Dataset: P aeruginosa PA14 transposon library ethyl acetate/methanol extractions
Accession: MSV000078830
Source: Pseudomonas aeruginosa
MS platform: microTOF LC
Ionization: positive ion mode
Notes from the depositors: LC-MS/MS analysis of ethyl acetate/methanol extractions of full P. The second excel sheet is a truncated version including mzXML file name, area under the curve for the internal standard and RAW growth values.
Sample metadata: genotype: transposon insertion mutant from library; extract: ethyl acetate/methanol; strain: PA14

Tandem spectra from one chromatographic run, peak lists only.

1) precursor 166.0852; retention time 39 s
ABUNDANT (over 30%): 103.055 120.080. LESS ABUNDANT (5 to 30%): 77.036 79.057 91.053 93.065 95.045 104.059 105.041 106.045 118.064 119.071 121.082. LOW ABUNDANCE (up to 5%): 107.058.

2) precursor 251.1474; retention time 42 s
ABUNDANT (over 30%): 195.112. LESS ABUNDANT (5 to 30%): 82.049 110.073 125.067 140.080 146.064 153.043 165.056 167.116 178.129 182.064 194.126 216.935 234.952.

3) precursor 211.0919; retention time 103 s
ABUNDANT (over 30%): 110.074 168.067. LESS ABUNDANT (5 to 30%): 126.042 132.081 140.050 142.041 167.061 169.071 181.051 182.093 183.095 196.066 197.061 199.096.

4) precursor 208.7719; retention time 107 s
ABUNDANT (over 30%): 168.068 183.092 196.062. LESS ABUNDANT (5 to 30%): 83.060 84.076 95.062 108.056 111.079 154.067 156.079 174.103 174.987 181.082 194.998.

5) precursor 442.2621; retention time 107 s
ABUNDANT (over 30%): 230.115. LESS ABUNDANT (5 to 30%): 74.023 86.099 128.111 147.070 184.103 185.163 197.131 215.144 227.097 231.113 244.126 245.105 341.146.

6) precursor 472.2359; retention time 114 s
ABUNDANT (over 30%): 181.094 208.107 229.123 454.228. LESS ABUNDANT (5 to 30%): 70.060 180.111 183.113 209.099 211.107 215.136 227.101 339.142 344.180 355.162.

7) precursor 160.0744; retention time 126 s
ABUNDANT (over 30%): 160.076. LESS ABUNDANT (5 to 30%): 117.056 118.063 131.071. LOW ABUNDANCE (up to 5%): 77.042 91.053 95.043 105.049 106.045 130.063 132.076 142.066 145.050 158.060.

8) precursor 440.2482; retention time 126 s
ABUNDANT (over 30%): 167.077 183.149 196.063 211.140 212.104 229.152 230.115 310.148 326.195 327.174. LESS ABUNDANT (5 to 30%): 170.136 184.108 213.116 309.146.

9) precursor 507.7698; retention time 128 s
ABUNDANT (over 30%): 191.078 217.118 266.123 314.168. LESS ABUNDANT (5 to 30%): 110.069 181.094 237.115 345.163 346.145 363.173 446.208 473.220 474.204 476.241.

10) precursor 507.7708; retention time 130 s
ABUNDANT (over 30%): 217.118 266.128 314.173 346.153 363.179 474.211. LESS ABUNDANT (5 to 30%): 110.069 208.107 328.180 328.689 345.167 446.219 473.226 491.229.

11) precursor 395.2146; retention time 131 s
ABUNDANT (over 30%): 110.070 155.089 249.099 266.124. LESS ABUNDANT (5 to 30%): 148.067 156.092 187.785 199.102 208.095 275.121 302.173 328.139 335.187 363.172.

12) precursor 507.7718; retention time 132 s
ABUNDANT (over 30%): 217.118 266.123 314.169 363.176. LESS ABUNDANT (5 to 30%): 70.064 110.071 155.091 181.100 191.082 328.179 345.166 346.154 473.225 474.214.

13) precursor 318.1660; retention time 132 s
ABUNDANT (over 30%): 120.081 227.120 244.163 300.173. LESS ABUNDANT (5 to 30%): 70.065 84.082 125.070 129.102 147.111 153.100 181.096 203.118 255.110 301.173.

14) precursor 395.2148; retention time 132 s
ABUNDANT (over 30%): 110.071 217.114 266.125. LESS ABUNDANT (5 to 30%): 70.063 130.061 155.094 197.131 211.144 224.177 245.121 249.094 250.137 363.178 393.205.

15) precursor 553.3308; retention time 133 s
ABUNDANT (over 30%): 244.130. LESS ABUNDANT (5 to 30%): 147.075 183.148 211.143 227.101 245.130. LOW ABUNDANCE (up to 5%): 130.048 169.135 197.125 228.105 229.155 292.203 310.212 343.195.

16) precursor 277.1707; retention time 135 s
ABUNDANT (over 30%): 211.145. LESS ABUNDANT (5 to 30%): 70.063 84.042 85.047 86.096 130.050 137.064 147.070 167.149 183.154 197.127 227.095 244.129 264.204.

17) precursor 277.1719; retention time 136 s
ABUNDANT (over 30%): 70.064 86.095 115.085 130.048 147.077 169.132 183.148 211.143 227.104 244.125 264.207. LESS ABUNDANT (5 to 30%): 179.117 184.156 197.125.

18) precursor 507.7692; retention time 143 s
ABUNDANT (over 30%): 155.093 217.119 235.116 237.118 314.173 392.164. LESS ABUNDANT (5 to 30%): 191.086 223.126 246.118 328.157 345.158 346.157 448.254 474.204.

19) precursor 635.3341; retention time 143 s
ABUNDANT (over 30%): 217.117 314.169. LESS ABUNDANT (5 to 30%): 181.094 183.145 229.155 231.113 244.144 297.169 315.170 341.181 360.188 361.195 391.225 419.236.

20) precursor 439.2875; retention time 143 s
ABUNDANT (over 30%): 183.148 211.142 229.158 326.206. LESS ABUNDANT (5 to 30%): 110.071 116.069 184.151 196.112 199.078 213.127 230.162 234.115 327.211 340.142.

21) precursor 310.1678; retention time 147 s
ABUNDANT (over 30%): 120.081 147.109 217.133 244.166. LESS ABUNDANT (5 to 30%): 70.061 84.080 104.054 130.086 209.126 218.137 226.155 227.142 245.127 300.175.

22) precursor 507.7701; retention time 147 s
ABUNDANT (over 30%): 217.119 314.168 363.172 474.207. LESS ABUNDANT (5 to 30%): 70.063 110.070 227.121 235.122 237.115 266.128 345.173 346.157 392.156 491.234.

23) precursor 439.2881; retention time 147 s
ABUNDANT (over 30%): 183.148 211.144 229.155 326.206. LESS ABUNDANT (5 to 30%): 70.063 86.099 116.071 184.155 213.125 230.151 244.168 255.176 270.080 296.135.

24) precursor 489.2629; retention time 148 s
ABUNDANT (over 30%): 136.076 183.148 211.141 233.126 261.128. LESS ABUNDANT (5 to 30%): 116.071 217.134 229.157 234.133 245.127 254.087 279.138 374.199 376.189.

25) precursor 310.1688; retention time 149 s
ABUNDANT (over 30%): 120.081 147.111 217.135 244.165. LESS ABUNDANT (5 to 30%): 70.065 84.081 104.052 129.103 130.086 153.102 209.126 226.156 227.131 300.169.

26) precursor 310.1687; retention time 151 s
ABUNDANT (over 30%): 147.113 217.133 244.166. LESS ABUNDANT (5 to 30%): 70.065 84.080 104.051 120.081 130.087 203.118 226.154 245.166 300.171. LOW ABUNDANCE (up to 5%): 209.124 218.137.

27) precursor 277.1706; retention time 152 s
ABUNDANT (over 30%): 86.098 167.079 183.148 195.075 212.102. LESS ABUNDANT (5 to 30%): 70.063 87.101 139.088 142.102 165.138 196.074 210.155 220.147 229.154.

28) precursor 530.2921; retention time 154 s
ABUNDANT (over 30%): 229.154. LESS ABUNDANT (5 to 30%): 120.084 127.086 155.083 217.136 230.151 244.168 256.141 284.131 286.170 302.146 304.163 383.225 466.210.

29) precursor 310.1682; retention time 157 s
ABUNDANT (over 30%): 147.112 217.132 244.165 245.162. LESS ABUNDANT (5 to 30%): 70.065 84.080 104.054 105.065 120.079 130.087 139.048 226.154 238.091 300.172.

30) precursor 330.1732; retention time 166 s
ABUNDANT (over 30%): 120.081 141.102 169.096 217.136 245.128 270.160 298.154 299.156. LESS ABUNDANT (5 to 30%): 84.045 137.074 183.113 199.115 200.104 229.124.

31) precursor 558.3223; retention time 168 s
ABUNDANT (over 30%): 263.140 360.193. LESS ABUNDANT (5 to 30%): 70.063 71.070 116.064 171.150 185.104 229.148 230.146 264.140 294.184 361.193 406.674 420.453.

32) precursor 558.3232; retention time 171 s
ABUNDANT (over 30%): 263.136 360.191. LESS ABUNDANT (5 to 30%): 70.063 102.060 126.056 171.138 188.099 195.114 217.132 218.139 229.159 349.153 361.199 522.836.

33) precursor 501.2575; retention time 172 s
ABUNDANT (over 30%): 155.082 183.148 213.086 230.112 233.128 337.223. LESS ABUNDANT (5 to 30%): 136.075 217.135 231.116 240.173 261.123 262.127 269.159 365.221.

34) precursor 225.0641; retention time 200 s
ABUNDANT (over 30%): 179.057 207.053. LESS ABUNDANT (5 to 30%): 120.041 152.046 153.047 168.092 171.063 180.072 181.069 184.073 197.072 208.057 225.068. LOW ABUNDANCE (up to 5%): 178.023.

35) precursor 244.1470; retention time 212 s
ABUNDANT (over 30%): 159.066 172.078 174.052 184.078 185.085 186.085. LESS ABUNDANT (5 to 30%): 128.046 146.065 158.062 173.084 183.068 198.101 212.102 242.154.

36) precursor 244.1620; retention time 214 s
ABUNDANT (over 30%): 159.070 172.077 184.077. LESS ABUNDANT (5 to 30%): 130.064 143.068 146.077 158.059 160.074 162.048 173.078 175.059 186.061 212.109 242.144.

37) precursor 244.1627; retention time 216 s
ABUNDANT (over 30%): 159.067. LESS ABUNDANT (5 to 30%): 79.052 146.060 158.060 169.989 170.905 172.072 175.060 184.075 185.087 186.070 187.051 212.110 242.159.

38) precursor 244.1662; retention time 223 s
ABUNDANT (over 30%): 159.067 242.147. LESS ABUNDANT (5 to 30%): 133.048 146.053 160.069 162.050 170.039 172.075 173.072 175.060 184.077 185.084 186.087. LOW ABUNDANCE (up to 5%): 141.054.

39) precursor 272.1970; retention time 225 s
ABUNDANT (over 30%): 159.068 172.072 184.074 198.090 270.185 272.199. LESS ABUNDANT (5 to 30%): 121.047 130.065 160.071 168.078 173.078 174.077 175.059 185.082.

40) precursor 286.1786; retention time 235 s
ABUNDANT (over 30%): 159.067 172.078 175.060 198.094 270.178 286.178. LESS ABUNDANT (5 to 30%): 158.064 160.076 173.079 183.065 184.074 185.076 216.103 240.125.

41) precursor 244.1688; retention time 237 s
ABUNDANT (over 30%): 159.067 184.075 244.169. LESS ABUNDANT (5 to 30%): 160.069 172.075 173.078 185.082 186.082 242.154. LOW ABUNDANCE (up to 5%): 131.066 158.058 168.078 174.092 175.064.

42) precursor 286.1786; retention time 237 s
ABUNDANT (over 30%): 159.066 162.055 172.074 175.064 183.070 184.074 198.093 286.181. LESS ABUNDANT (5 to 30%): 146.060 158.060 186.078 187.060 188.067 200.072.

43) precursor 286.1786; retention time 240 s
ABUNDANT (over 30%): 159.068 172.076 175.062 184.076 198.091 286.179. LESS ABUNDANT (5 to 30%): 146.058 160.072 183.064 186.067 189.075 199.096 270.183 284.189.

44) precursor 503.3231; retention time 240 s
ABUNDANT (over 30%): 244.168. LESS ABUNDANT (5 to 30%): 245.169 260.165 261.171. LOW ABUNDANCE (up to 5%): 159.068 171.138 211.144 230.142 258.145 341.659 391.231 399.125 428.238 481.954.

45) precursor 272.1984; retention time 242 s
ABUNDANT (over 30%): 159.068 184.074 270.185 272.201. LESS ABUNDANT (5 to 30%): 160.072 172.075 173.083 185.081 186.086. LOW ABUNDANCE (up to 5%): 158.061 168.076 175.061 198.092 199.100.

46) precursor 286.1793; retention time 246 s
ABUNDANT (over 30%): 159.066 162.056 175.062 184.077 198.091 286.181. LESS ABUNDANT (5 to 30%): 158.060 172.079 176.073 183.068 186.087 188.069 200.073 212.106.

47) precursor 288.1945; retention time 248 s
ABUNDANT (over 30%): 159.067 286.180 288.196. LESS ABUNDANT (5 to 30%): 158.061 172.073 174.055 175.062 176.070 184.074 186.089 188.072 189.078 198.091 240.135.

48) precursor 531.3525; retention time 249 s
ABUNDANT (over 30%): 260.164 270.184 271.192 272.201 274.182. LESS ABUNDANT (5 to 30%): 185.085 211.108 233.111 245.165 273.207 275.174 276.212 360.832 368.843.

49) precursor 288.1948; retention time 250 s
ABUNDANT (over 30%): 159.067 286.179 288.196. LESS ABUNDANT (5 to 30%): 158.058 160.073 162.057 172.076 175.061 176.069 184.076 188.069 198.091. LOW ABUNDANCE (up to 5%): 174.055 186.082.

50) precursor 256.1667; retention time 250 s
ABUNDANT (over 30%): 175.062 186.055. LESS ABUNDANT (5 to 30%): 146.060 147.067 159.069 162.056 172.078 174.046 178.990 184.074 187.052 188.070 203.082 256.165.

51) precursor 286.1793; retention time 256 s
ABUNDANT (over 30%): 159.067 172.075 175.062 184.074 198.090 286.180. LESS ABUNDANT (5 to 30%): 158.061 160.071 162.055 183.070 185.081 186.082 199.097 240.139.

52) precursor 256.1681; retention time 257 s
ABUNDANT (over 30%): 159.065 175.061 184.076 186.055 256.169. LESS ABUNDANT (5 to 30%): 146.059 168.081 172.074 185.080 187.074 188.072 189.080 201.083 202.084.

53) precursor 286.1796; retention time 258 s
ABUNDANT (over 30%): 159.067 175.063 184.075 198.090 286.180. LESS ABUNDANT (5 to 30%): 158.058 162.053 172.076 183.067 185.080 186.080 188.071 200.073 212.108.

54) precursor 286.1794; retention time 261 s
ABUNDANT (over 30%): 159.068 172.075 184.075 198.091 286.180. LESS ABUNDANT (5 to 30%): 158.059 162.054 174.054 175.062 183.068 185.083 186.081 188.070 199.096.

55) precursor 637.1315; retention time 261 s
ABUNDANT (over 30%): 260.164 294.942 333.975 536.090 537.086. LESS ABUNDANT (5 to 30%): 159.092 175.066 232.790 235.169 261.173 274.129 289.010 290.025 351.115.

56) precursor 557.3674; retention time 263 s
ABUNDANT (over 30%): 270.185 272.200 286.179 288.194. LESS ABUNDANT (5 to 30%): 172.077 200.113 271.188 273.210 284.197 287.176 289.193 298.217. LOW ABUNDANCE (up to 5%): 322.713 487.779.

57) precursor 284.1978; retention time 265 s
ABUNDANT (over 30%): 158.059 159.065 172.074 184.074 198.090 284.201. LESS ABUNDANT (5 to 30%): 160.074 162.053 175.062 183.066 185.082 186.059 188.070 240.141.

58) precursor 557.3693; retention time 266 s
ABUNDANT (over 30%): 270.184 272.200 286.177 288.194. LESS ABUNDANT (5 to 30%): 271.192 273.200 287.185 289.198 298.215. LOW ABUNDANCE (up to 5%): 159.071 172.073 185.078 214.128 284.211.

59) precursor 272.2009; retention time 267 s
ABUNDANT (over 30%): 159.068 270.186 272.202. LESS ABUNDANT (5 to 30%): 172.075 184.076 185.082 186.090. LOW ABUNDANCE (up to 5%): 158.060 160.071 168.081 173.079 175.062 198.089 200.105.

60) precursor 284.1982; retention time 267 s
ABUNDANT (over 30%): 158.058 159.068 172.075 175.062 184.075 198.090. LESS ABUNDANT (5 to 30%): 146.058 160.073 162.053 183.068 186.059 212.108 240.141 284.198.

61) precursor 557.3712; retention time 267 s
ABUNDANT (over 30%): 270.184 272.199 286.181 288.192. LESS ABUNDANT (5 to 30%): 162.056 271.190 273.200 274.185 287.185 289.197. LOW ABUNDANCE (up to 5%): 173.080 284.172 285.208 286.345.

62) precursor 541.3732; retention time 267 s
ABUNDANT (over 30%): 270.184 272.199. LESS ABUNDANT (5 to 30%): 271.192 273.203. LOW ABUNDANCE (up to 5%): 159.068 172.099 173.087 256.256 272.977 274.189 286.183 308.145 316.163 316.923.

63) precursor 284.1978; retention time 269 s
ABUNDANT (over 30%): 159.066 175.062 183.067 184.076 186.055 198.090 284.198. LESS ABUNDANT (5 to 30%): 146.060 158.061 172.076 185.082 188.068 199.094 226.122.

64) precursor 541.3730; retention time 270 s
ABUNDANT (over 30%): 270.182 271.189 272.200. LESS ABUNDANT (5 to 30%): 273.202. LOW ABUNDANCE (up to 5%): 185.078 200.068 261.084 261.157 275.184 284.192 286.171 331.196 370.312 443.851.

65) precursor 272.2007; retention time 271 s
ABUNDANT (over 30%): 159.068 270.185 272.201. LESS ABUNDANT (5 to 30%): 172.075 184.075 185.082 186.087. LOW ABUNDANCE (up to 5%): 160.071 168.080 173.079 175.062 176.069 188.071 198.089.

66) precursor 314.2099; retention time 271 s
ABUNDANT (over 30%): 159.067 175.060 184.077 314.211. LESS ABUNDANT (5 to 30%): 146.062 160.076 161.095 162.054 171.071 172.080 176.059 186.088 188.070 210.093.

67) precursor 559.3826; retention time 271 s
ABUNDANT (over 30%): 270.185 272.199 286.179 288.197. LESS ABUNDANT (5 to 30%): 271.190 273.208 274.187 287.182 289.203. LOW ABUNDANCE (up to 5%): 159.068 186.085 199.104 299.214 440.942.

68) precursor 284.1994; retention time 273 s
ABUNDANT (over 30%): 159.067 162.054 172.075 184.074 198.091 284.200. LESS ABUNDANT (5 to 30%): 158.059 160.072 175.061 183.066 185.083 186.061 199.094 212.108.

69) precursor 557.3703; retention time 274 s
ABUNDANT (over 30%): 270.184 272.200 286.179 288.194. LESS ABUNDANT (5 to 30%): 271.185 273.202 285.203 287.179 289.200. LOW ABUNDANCE (up to 5%): 158.056 284.195 298.211 451.498 515.313.

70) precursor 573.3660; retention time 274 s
ABUNDANT (over 30%): 286.179 288.196. LESS ABUNDANT (5 to 30%): 174.052 216.100 272.200 273.202 284.198 285.205 287.187 289.197. LOW ABUNDANCE (up to 5%): 270.178 293.006 300.196 303.196.

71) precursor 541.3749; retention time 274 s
ABUNDANT (over 30%): 270.186 272.199. LESS ABUNDANT (5 to 30%): 271.187 273.206. LOW ABUNDANCE (up to 5%): 185.084.

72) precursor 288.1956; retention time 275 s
ABUNDANT (over 30%): 288.197. LESS ABUNDANT (5 to 30%): 158.060 159.067 162.053 172.075 175.062 184.075 186.082 188.071 198.091 286.181. LOW ABUNDANCE (up to 5%): 176.068 183.068 185.080.

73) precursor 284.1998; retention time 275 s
ABUNDANT (over 30%): 159.067 184.075 198.091 284.199. LESS ABUNDANT (5 to 30%): 158.057 160.072 172.075 174.057 175.063 183.068 185.081 186.058 212.108 240.139.

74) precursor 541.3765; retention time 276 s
ABUNDANT (over 30%): 270.185 272.201. LESS ABUNDANT (5 to 30%): 271.189 273.204. LOW ABUNDANCE (up to 5%): 172.073 185.084.

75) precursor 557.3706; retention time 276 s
ABUNDANT (over 30%): 270.186 272.200 286.180 288.194. LESS ABUNDANT (5 to 30%): 271.185 273.205 284.199 287.183 289.201. LOW ABUNDANCE (up to 5%): 162.048 177.110 198.087 285.207 536.921.

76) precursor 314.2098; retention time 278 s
ABUNDANT (over 30%): 159.066 172.074 184.075 314.210. LESS ABUNDANT (5 to 30%): 158.065 162.052 175.063 183.068 185.087 186.090 188.069 198.090 210.095 312.193.

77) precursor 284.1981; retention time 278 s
ABUNDANT (over 30%): 159.067 174.055 175.062 184.074 186.055 198.090 284.200. LESS ABUNDANT (5 to 30%): 146.060 172.076 183.071 185.082 188.071 212.108 240.141.

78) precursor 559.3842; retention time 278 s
ABUNDANT (over 30%): 272.202 288.196. LESS ABUNDANT (5 to 30%): 270.191 273.205 286.181 289.198. LOW ABUNDANCE (up to 5%): 146.057 199.096 210.978 244.168 271.193 274.185 287.181 298.219.

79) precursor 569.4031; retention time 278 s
ABUNDANT (over 30%): 272.200 286.184 298.217. LESS ABUNDANT (5 to 30%): 109.099 159.060 202.075 270.187 273.205 288.197 296.198 297.217 299.214 304.186 389.846.

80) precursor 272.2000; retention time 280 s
ABUNDANT (over 30%): 159.068 272.203. LESS ABUNDANT (5 to 30%): 172.076 173.082 184.076 185.084 270.186. LOW ABUNDANCE (up to 5%): 130.062 160.074 175.063 186.080 188.071 198.088 202.084.

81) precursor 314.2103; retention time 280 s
ABUNDANT (over 30%): 159.068 172.076 184.076 314.211. LESS ABUNDANT (5 to 30%): 158.062 162.053 174.055 175.061 188.068 196.073 198.093 199.101 212.105 216.101.

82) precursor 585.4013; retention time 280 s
ABUNDANT (over 30%): 288.198 298.217. LESS ABUNDANT (5 to 30%): 272.196 289.197 296.201 297.200 299.214 300.207. LOW ABUNDANCE (up to 5%): 171.013 191.022 274.173 285.182 343.040 371.165.

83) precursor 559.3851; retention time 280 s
ABUNDANT (over 30%): 272.199 288.197 298.223. LESS ABUNDANT (5 to 30%): 215.127 259.163 270.187 271.193 273.204 274.194 289.202 299.226 326.181 448.686 493.173.

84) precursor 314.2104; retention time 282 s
ABUNDANT (over 30%): 159.068 172.075 175.062 184.075 314.212. LESS ABUNDANT (5 to 30%): 158.058 160.073 162.053 173.081 174.056 186.086 196.073 216.098 296.200.

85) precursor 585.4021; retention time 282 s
ABUNDANT (over 30%): 288.197 298.216. LESS ABUNDANT (5 to 30%): 272.200 289.200 296.201 297.207 299.221 300.204. LOW ABUNDANCE (up to 5%): 270.185 314.208 315.227 365.154 423.202 547.608.

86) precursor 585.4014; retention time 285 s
ABUNDANT (over 30%): 288.194 296.203 298.216 299.219. LESS ABUNDANT (5 to 30%): 286.173 289.198 300.213 384.028. LOW ABUNDANCE (up to 5%): 132.044 272.188 279.207 297.200 309.164 317.138.

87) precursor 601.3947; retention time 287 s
ABUNDANT (over 30%): 314.211. LESS ABUNDANT (5 to 30%): 174.053 288.194 296.201 312.197 313.201 315.219. LOW ABUNDANCE (up to 5%): 93.072 132.044 143.114 222.900 242.141 286.199 287.197.

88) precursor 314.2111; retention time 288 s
ABUNDANT (over 30%): 159.068 172.075 314.212. LESS ABUNDANT (5 to 30%): 146.060 158.060 160.072 173.081 174.056 175.062 176.070 184.077 188.070 198.090 212.106.

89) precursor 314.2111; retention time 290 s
ABUNDANT (over 30%): 159.067 184.073 314.210. LESS ABUNDANT (5 to 30%): 146.059 160.073 162.054 172.075 174.055 175.062 185.079 188.071 196.077 296.199 312.203.

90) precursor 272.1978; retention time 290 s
ABUNDANT (over 30%): 159.064 184.070 185.083 270.182 272.201. LESS ABUNDANT (5 to 30%): 146.060 158.057 160.066 172.079 173.096 175.064 186.050 188.074 198.089.

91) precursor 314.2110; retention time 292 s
ABUNDANT (over 30%): 159.068 172.075 314.210. LESS ABUNDANT (5 to 30%): 146.059 158.059 160.074 162.055 175.062 184.074 186.086 188.071 198.091 200.100 296.202.
